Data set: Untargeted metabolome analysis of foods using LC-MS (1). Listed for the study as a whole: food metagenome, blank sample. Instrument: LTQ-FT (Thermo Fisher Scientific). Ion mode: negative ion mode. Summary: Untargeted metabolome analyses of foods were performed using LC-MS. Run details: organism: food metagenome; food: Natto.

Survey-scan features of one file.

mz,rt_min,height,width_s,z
489.232,10.36,7.3e4,29,1
905.295,10.42,5.9e4,15,2
282.121,10.48,6.1e4,26,1
347.088,10.64,7.4e4,11,-
1249.344,10.79,1.1e5,11,1
925.236,10.82,9.3e4,11,1
937.062,10.82,6.2e4,9,-
899.106,10.82,6.1e4,9,-
1197.381,10.86,1.1e5,15,1
801.138,10.86,7.8e4,11,1
885.100,10.86,6.5e4,11,1
820.283,10.90,1.6e5,13,1
963.105,10.94,1.3e5,12,1
904.246,10.94,7.2e4,13,1
605.194,10.94,5.6e4,15,-
665.214,10.98,2.8e5,20,1
879.143,10.98,2.4e5,12,1
1035.326,10.98,7.9e4,18,1
1047.067,10.98,7.0e4,12,1
749.176,10.98,6.7e4,12,1
988.208,10.98,5.9e4,10,1
994.078,11.01,9.9e4,9,1
1052.938,11.01,6.7e4,12,-
742.192,11.04,3.1e5,9,1
885.013,11.04,2.6e5,11,1
826.153,11.04,1.8e5,11,1
910.117,11.04,1.4e5,9,1
968.976,11.04,1.3e5,9,-
613.860,11.04,9.2e4,20,-
763.192,11.07,1.0e5,16,1
719.087,11.07,1.0e5,11,-
1215.392,11.07,8.5e4,14,1
1127.650,11.07,5.9e4,39,-
587.123,11.10,2.6e5,24,-
1305.223,11.10,1.3e5,17,1
613.849,11.10,9.3e4,14,-
690.578,11.10,9.2e4,9,-
552.466,11.10,6.6e4,20,-
549.153,11.10,6.5e4,18,1
673.227,11.10,6.0e4,84,-
